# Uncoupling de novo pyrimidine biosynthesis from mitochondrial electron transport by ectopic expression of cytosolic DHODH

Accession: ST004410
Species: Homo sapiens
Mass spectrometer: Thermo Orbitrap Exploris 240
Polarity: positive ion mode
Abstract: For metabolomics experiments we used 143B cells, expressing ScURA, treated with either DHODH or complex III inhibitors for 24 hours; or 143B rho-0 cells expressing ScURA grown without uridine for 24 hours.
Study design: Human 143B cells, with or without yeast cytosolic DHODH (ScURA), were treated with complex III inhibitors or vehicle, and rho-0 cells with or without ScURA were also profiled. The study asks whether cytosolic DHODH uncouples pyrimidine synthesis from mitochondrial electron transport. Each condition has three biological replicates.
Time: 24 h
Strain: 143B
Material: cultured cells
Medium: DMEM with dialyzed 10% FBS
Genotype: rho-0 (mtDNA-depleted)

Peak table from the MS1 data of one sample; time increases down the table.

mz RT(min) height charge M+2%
354.202 5.89 3.5e5 1 -
231.134 5.89 2.7e5 - -
333.057 5.89 1.0e5 - -
150.112 5.89 9.4e4 - -
394.316 5.89 6.5e4 - -
183.160 5.89 6.4e4 - -
506.348 5.89 5.8e4 - -
157.097 5.91 1.1e5 - -
371.122 5.91 9.9e4 - -
255.232 5.91 5.7e4 - -
469.100 5.91 5.6e4 - -
226.926 5.92 1.2e5 - -
373.075 5.92 7.4e4 - -
357.980 5.92 6.3e4 - -
520.333 5.92 5.5e4 - -
217.993 5.92 5.5e4 - -
116.088 5.94 2.6e5 - -
116.052 5.94 1.3e5 - -
116.051 5.94 1.0e5 - -
116.050 5.94 7.8e4 - -
275.098 5.94 6.5e4 - -
240.144 5.94 5.9e4 - -
160.034 5.95 4.8e5 - -
116.076 5.95 3.6e5 - -
309.148 5.95 3.2e5 1 -
253.116 5.95 3.1e5 1 -
235.202 5.95 2.0e5 - -
116.064 5.95 1.9e5 - -
154.026 5.95 1.6e5 - -
116.081 5.95 1.2e5 - -
297.080 5.95 1.1e5 - -
116.093 5.95 1.0e5 - -
778.517 5.95 5.6e4 - -
116.047 5.95 5.4e4 - -
138.053 5.97 5.5e5 1 -
116.088 5.97 1.6e5 - -
407.099 5.97 8.0e4 - -
279.993 5.97 6.8e4 - -
117.071 5.97 6.7e4 - -
130.159 5.99 3.7e5 - -
354.036 6.00 1.7e5 1 -
116.078 6.00 1.4e5 - -
258.011 6.00 8.6e4 - -
116.083 6.00 6.7e4 - -
226.928 6.00 6.4e4 - -
306.081 6.00 5.9e4 - -
222.112 6.00 5.7e4 - -
116.090 6.02 1.1e5 - -
335.985 6.02 6.1e4 - -
292.036 6.03 2.9e5 - -
718.023 6.03 1.1e5 - -
351.991 6.03 6.9e4 - -
256.166 6.03 5.7e4 - -
80.948 6.05 2.1e5 - -
294.033 6.05 1.2e5 - -
349.994 6.05 9.7e4 - -
276.196 6.06 1.1e6 - -
212.088 6.06 1.6e5 - -
142.948 6.06 1.5e5 - -
220.133 6.06 1.1e5 - -
179.040 6.08 5.0e5 - -
136.076 6.08 4.9e5 - -
181.037 6.08 1.6e5 - -
164.930 6.08 1.0e5 - -
244.118 6.08 6.2e4 - -
338.342 6.08 5.4e4 - -
189.123 6.09 2.6e5 - -
284.099 6.09 1.8e5 - -
245.186 6.09 1.1e5 - -
147.076 6.09 9.3e4 - -
195.123 6.11 4.2e5 - -
182.074 6.11 1.2e5 - -
182.076 6.11 1.1e5 - -
437.133 6.11 7.1e4 - -
261.145 6.12 9.5e4 - -
166.058 6.14 4.0e5 - -
277.199 6.14 2.2e5 - -
220.935 6.14 1.4e5 - -
248.124 6.14 6.1e4 - -
242.019 6.14 5.4e4 - -
122.081 6.16 4.3e5 - -
378.133 6.16 3.9e5 1 -
105.074 6.16 1.5e5 - -
166.086 6.16 1.4e5 - -
150.058 6.16 9.3e4 - -
85.076 6.16 7.9e4 - -
82.945 6.16 7.5e4 - -
131.081 6.16 5.5e4 - -
120.066 6.17 1.0e5 - -
182.075 6.19 2.4e5 - -
212.089 6.19 2.2e5 - -
346.004 6.19 7.2e4 - -
226.045 6.20 7.8e5 - -
123.044 6.20 7.1e5 1 -
204.063 6.20 2.7e5 - -
213.101 6.20 1.1e5 - -
575.130 6.20 6.8e4 - -
234.185 6.20 6.1e4 - -
195.123 6.22 4.4e5 - -
182.088 6.22 1.2e5 - -
